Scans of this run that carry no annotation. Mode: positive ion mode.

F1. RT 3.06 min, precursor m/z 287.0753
95.026 4
97.026 15
112.050 100
113.046 4
130.101 4
136.061 78
137.063 9
263.007 3

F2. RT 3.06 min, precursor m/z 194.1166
84.074 9
91.055 7
132.958 7
133.076 7
135.042 49
136.053 10
142.955 7
144.067 16
147.093 6
153.978 14
170.857 9
171.986 13
174.987 6
175.099 7
175.916 5
175.974 8
181.003 12
188.979 10
194.114 100

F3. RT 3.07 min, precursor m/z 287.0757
97.026 13
112.049 100
113.051 6
136.060 90
137.061 10

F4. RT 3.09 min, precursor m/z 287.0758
86.093 3
97.026 6
112.049 89
113.050 8
119.036 5
125.061 3
126.088 5
127.049 4
136.061 100
137.060 5
152.054 5
183.179 3
195.915 3
216.989 4
232.083 10
258.140 4
271.178 4
285.100 3

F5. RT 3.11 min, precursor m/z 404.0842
95.057 4
97.026 4
119.036 7
136.061 100
137.063 7
153.972 4
173.050 4
178.951 4
212.052 5
232.084 10
233.151 4
240.063 4
241.044 4
261.126 5
264.058 4
274.059 14
278.064 12
284.049 4
307.669 4
316.045 4
316.368 4
317.164 4
329.069 5
330.051 4
341.033 4
341.082 5
345.072 5
347.126 5
348.067 36
349.064 6
359.127 4
363.348 5
366.674 6
380.132 31
381.130 6
404.087 16

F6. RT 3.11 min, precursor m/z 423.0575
84.076 5
90.057 7
119.035 5
136.021 5
136.061 100
137.069 5
138.054 5
139.037 5
143.083 5
172.953 6
173.096 5
177.164 5
199.163 5
217.066 6
220.967 5
250.096 5
271.119 5
271.982 5
280.122 7
301.100 6
302.026 6
311.189 7
317.130 5
326.035 6
331.147 5
334.023 6
335.060 6
337.190 5
340.078 6
358.174 6
363.023 7
397.053 14
411.013 5
415.062 16
423.059 42

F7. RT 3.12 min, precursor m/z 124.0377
89.018 6
94.015 7
98.942 5
106.029 5
112.025 10
113.959 8
124.038 100

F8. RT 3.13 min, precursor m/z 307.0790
97.028 17
135.027 5
136.061 75
137.065 8
152.055 100
153.058 10
268.105 9

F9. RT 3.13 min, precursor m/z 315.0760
97.021 6
113.020 6
136.056 20
137.063 8
149.062 6
152.055 100
153.052 21
155.077 10
157.937 6
179.069 6
184.002 6
186.010 7
199.090 7
199.958 6
213.012 6
215.970 7
216.119 6
218.077 6
226.128 7
227.212 6
229.119 6
230.135 6
235.003 6
235.972 10
244.164 6
248.100 6
253.936 6
261.953 6
270.202 6
278.089 7
282.937 10
285.779 9
296.099 10
301.014 9
308.147 7
308.942 8

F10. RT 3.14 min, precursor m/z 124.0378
80.049 15
95.086 6
99.948 4
113.961 17
124.038 100

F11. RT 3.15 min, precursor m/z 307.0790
97.027 17
112.050 11
134.066 4
135.030 5
136.060 72
137.067 4
146.134 3
147.115 5
150.072 3
152.056 100
153.039 7
185.056 3
185.973 4
201.045 3
217.005 5
244.158 3
250.088 3
254.961 3
255.987 3
268.979 3
274.062 4
290.964 3
305.242 8

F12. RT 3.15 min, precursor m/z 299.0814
97.026 5
136.061 100
137.061 5
268.101 3
297.144 3
299.082 27

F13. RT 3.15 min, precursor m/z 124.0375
77.006 5
80.048 4
90.946 4
107.067 6
113.963 13
124.038 100

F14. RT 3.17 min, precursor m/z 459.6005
97.030 5
98.057 6
112.051 5
116.063 7
122.034 5
136.061 21
152.032 9
152.056 23
153.053 7
164.057 66
166.079 9
176.984 6
180.087 100
181.093 7
184.112 7
230.114 6
241.083 6
257.124 6
271.093 6
279.098 6
281.101 6
312.058 5
313.137 30
313.786 6
321.654 5
327.092 13
338.012 5
348.068 7
357.210 6
363.088 7
374.085 6
375.097 6
400.144 6
400.190 8
445.078 7
449.083 5

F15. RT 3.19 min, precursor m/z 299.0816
97.025 8
120.079 4
136.061 100
137.063 5
187.110 4
192.100 8
210.111 4
268.106 4
297.146 15
299.082 36

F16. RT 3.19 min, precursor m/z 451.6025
87.960 6
97.028 22
101.070 4
112.048 40
113.025 8
130.047 4
136.060 100
188.014 6
193.052 6
197.010 5
200.026 4
211.018 4
216.105 4
234.097 4
241.076 5
241.954 5
246.040 5
249.105 4
254.133 6
255.903 5
256.020 5
258.049 4
264.046 8
275.980 4
277.158 4
294.927 6
317.174 5
331.691 6
334.091 9
343.220 6
350.070 4
368.156 4
385.114 4
393.031 6
404.211 4
446.156 5

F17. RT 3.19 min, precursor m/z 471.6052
112.048 8
125.031 11
130.087 9
135.068 9
136.061 100
137.063 15
145.018 9
147.115 9
152.057 56
153.067 11
154.065 8
185.096 9
190.062 8
192.052 10
193.048 8
206.033 10
214.075 8
229.966 13
232.085 10
232.951 8
241.871 9
251.098 11
280.165 8
304.052 8
330.057 14
335.096 8
372.081 8
390.256 9
420.706 9
427.876 12
441.695 8
451.188 10
453.536 10
464.226 11
465.976 10
469.240 12

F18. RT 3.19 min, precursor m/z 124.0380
83.006 9
90.945 10
97.926 7
99.948 6
113.964 9
115.941 8
124.039 100

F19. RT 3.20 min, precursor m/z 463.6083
102.058 4
136.061 100
137.063 4
152.059 13
153.064 7
169.051 5
179.109 5
183.953 3
192.014 7
195.094 7
198.041 4
204.107 5
219.037 6
228.025 4
264.029 4
268.105 6
270.069 5
270.108 5
287.071 4
295.123 4
300.081 4
302.063 4
314.027 4
330.056 9
341.029 5
375.061 4
392.709 4
395.133 4
395.182 4
396.069 7
409.187 4
409.221 4
419.050 5
453.903 4
456.664 4
462.108 10

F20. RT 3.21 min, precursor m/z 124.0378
95.952 4
96.046 4
111.005 3
113.965 26
124.039 100

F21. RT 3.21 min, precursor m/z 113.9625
90.951 24
103.010 10
113.963 100

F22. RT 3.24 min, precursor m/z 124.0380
80.048 11
93.987 5
100.036 9
106.004 5
109.945 7
113.962 16
117.953 5
124.038 100

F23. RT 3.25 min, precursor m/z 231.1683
86.096 14
90.052 10
98.977 17
104.998 10
116.069 28
120.071 12
125.133 12
129.140 10
130.095 8
132.103 10
143.002 22
147.114 7
163.065 12
164.999 14
166.073 9
166.910 10
167.067 15
171.061 12
178.044 8
184.026 10
185.165 8
189.945 10
189.965 9
190.959 12
192.913 14
195.103 13
212.131 10
218.082 11
225.043 15
231.169 100

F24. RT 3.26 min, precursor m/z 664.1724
130.031 8
130.046 4
134.018 4
152.061 4
155.025 3
177.033 6
184.095 4
188.054 3
195.120 3
199.077 4
242.072 3
243.112 3
244.131 4
267.079 3
293.101 14
306.077 4
335.080 5
391.101 4
402.164 4
424.423 3
437.150 29
438.153 8
491.164 4
505.718 3
511.992 4
542.704 4
548.173 6
566.196 40
567.194 9
568.187 5
607.008 4
612.282 5
644.613 3
661.679 4
662.284 4
664.173 100

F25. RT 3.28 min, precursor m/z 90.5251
77.998 46
79.018 12
87.003 100
88.024 13

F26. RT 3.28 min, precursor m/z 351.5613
81.033 100
86.095 67
103.056 49
120.043 44
120.079 64
125.982 48
130.065 43
136.044 46
136.074 43
157.077 52
165.075 66
169.993 41
174.065 43
181.062 44
185.039 39
188.039 51
191.025 56
194.961 41
199.024 43
208.882 51
218.999 38
228.168 39
231.044 41
236.110 51
247.109 48
252.177 52
258.093 49
264.183 54
277.124 49
281.064 61
288.038 48
306.028 46
320.057 41
325.081 41
339.663 48

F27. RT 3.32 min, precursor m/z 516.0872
136.061 74
152.056 5
169.141 5
173.967 4
202.019 4
210.997 4
219.950 4
227.085 4
229.061 5
237.004 4
272.038 4
286.171 5
315.110 5
317.089 5
326.008 4
344.030 7
347.207 5
349.060 4
354.166 6
362.381 6
383.675 4
393.094 4
394.035 4
429.021 4
431.105 4
447.026 5
452.183 4
462.233 4
470.084 4
502.072 8
506.754 4
509.093 5
509.682 3
513.284 4
513.740 4
516.090 100

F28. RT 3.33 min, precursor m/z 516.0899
86.098 10
133.058 6
136.060 100
137.048 5
141.064 5
152.057 7
224.104 5
224.999 7
227.104 7
240.122 5
244.081 7
250.092 12
283.096 5
298.088 7
301.030 5
305.102 6
306.064 5
319.121 6
341.155 5
362.029 5
364.119 5
375.656 7
384.168 7
388.660 6
410.968 5
414.264 9
423.973 5
428.066 6
429.021 15
437.002 5
502.072 6
503.057 5
514.112 6
514.245 8
516.089 79

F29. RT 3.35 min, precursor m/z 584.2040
127.038 7
132.045 13
136.039 7
136.062 9
147.057 33
148.057 14
149.074 8
177.031 15
181.053 10
191.033 7
205.041 7
211.141 8
222.069 14
231.038 22
234.116 7
243.061 8
254.058 13
254.090 8
257.080 8
288.086 8
325.100 100
326.103 21
378.061 8
383.230 8
426.079 8
437.151 23
454.145 29
455.137 10
456.744 8
461.145 9
498.044 9
533.250 10
566.183 24
579.206 8
581.298 15
584.209 78

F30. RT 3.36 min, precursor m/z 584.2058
122.012 5
136.059 9
137.067 6
148.066 6
149.073 6
160.002 6
163.079 5
173.098 6
175.049 5
177.031 15
179.030 6
180.087 6
199.066 5
201.114 6
208.961 5
231.045 16
268.012 5
293.091 7
313.189 5
325.099 51
326.096 9
379.105 6
421.117 5
437.144 9
454.142 33
455.146 8
456.149 7
474.151 5
497.117 6
502.229 6
504.047 5
509.194 7
536.558 5
566.186 15
568.188 5
584.207 100

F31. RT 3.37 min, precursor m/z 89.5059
78.001 10
82.996 12
87.004 100

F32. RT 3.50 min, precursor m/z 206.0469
84.031 8
84.960 14
86.004 33
123.963 5
125.981 4
132.009 66
132.045 3
132.078 3
133.013 13
133.091 6
145.010 10
146.061 13
147.053 4
147.085 6
156.035 9
160.044 56
161.041 3
163.016 12
165.007 6
174.132 7
183.025 20
183.978 5
186.027 5
187.026 4
188.069 6
206.045 100

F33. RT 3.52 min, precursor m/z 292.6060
84.045 35
86.098 14
113.056 17
118.030 22
120.049 15
124.072 21
127.065 17
130.050 100
131.050 30
131.068 32
147.057 52
148.038 14
148.106 18
149.072 38
154.096 16
154.802 14
155.103 16
160.000 17
163.054 28
177.030 23
179.031 17
180.036 18
181.048 30
190.057 21
196.059 27
199.072 20
218.999 17
219.061 28
228.078 60
231.045 23
254.066 33
257.075 23
274.077 16
276.088 14
284.103 20
285.109 17

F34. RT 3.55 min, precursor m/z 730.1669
113.060 4
136.058 14
150.980 4
159.058 12
169.097 3
173.093 3
174.061 4
175.051 7
184.097 6
201.066 13
229.171 4
244.133 3
303.002 4
303.135 100
304.151 4
305.128 5
306.193 4
327.163 6
336.918 4
343.985 5
348.066 40
349.065 3
450.027 4
456.178 4
460.069 3
564.793 4
607.251 4
617.715 4
619.210 3
626.926 4
628.173 4
633.286 5
673.814 4
727.154 6
727.267 4
730.170 71

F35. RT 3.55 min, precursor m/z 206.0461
76.023 5
86.005 14
102.047 4
116.015 6
123.085 6
125.019 6
132.010 83
144.046 5
146.018 5
146.057 14
147.078 10
160.043 64
161.048 5
163.013 3
163.107 7
163.969 5
164.980 5
165.960 4
171.790 7
182.081 6
183.020 9
184.943 6
186.036 7
186.822 3
188.067 6
189.000 4
195.055 3
196.047 6
199.991 5
206.046 100

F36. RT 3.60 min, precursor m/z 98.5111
87.001 46
96.009 100

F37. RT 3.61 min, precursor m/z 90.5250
78.000 16
79.000 10
87.002 100
88.006 13

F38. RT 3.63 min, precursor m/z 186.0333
84.959 10
98.974 39
116.984 14
120.081 10
121.012 7
139.999 12
142.033 7
143.958 7
144.030 15
145.005 72
145.028 19
145.090 7
145.979 8
146.019 21
157.983 7
158.016 18
163.016 100
164.029 18
164.202 6
165.017 8
168.887 11
176.018 10
181.028 48
186.030 12

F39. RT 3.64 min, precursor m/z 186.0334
83.058 9
84.958 10
86.007 8
97.991 7
98.974 23
99.045 7
101.017 8
112.103 8
116.985 14
120.015 8
127.955 4
140.000 20
143.982 11
144.023 35
144.979 14
145.008 80
146.009 8
157.105 8
158.010 24
162.033 38
163.015 100
163.113 5
174.132 10
176.022 13
181.003 15
181.030 40
186.031 35

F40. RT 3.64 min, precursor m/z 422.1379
86.097 7
129.099 23
136.061 10
136.093 7
138.052 10
173.088 12
184.121 11
189.073 11
199.110 8
200.109 8
204.038 6
211.139 14
212.069 6
213.121 11
217.939 6
226.945 7
229.097 7
240.098 10
242.106 11
243.052 9
244.135 7
255.111 75
256.115 12
273.133 7
285.120 9
291.179 7
301.115 100
302.127 12
305.124 8
305.202 6
332.067 6
356.673 6
377.152 7
394.215 7
417.958 7
422.132 9

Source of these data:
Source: Mus musculus
Acquired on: Bruker impact HD (Q-TOF)
Preparation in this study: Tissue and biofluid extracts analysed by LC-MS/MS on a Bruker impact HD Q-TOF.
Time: embryonic day 17.5
Study: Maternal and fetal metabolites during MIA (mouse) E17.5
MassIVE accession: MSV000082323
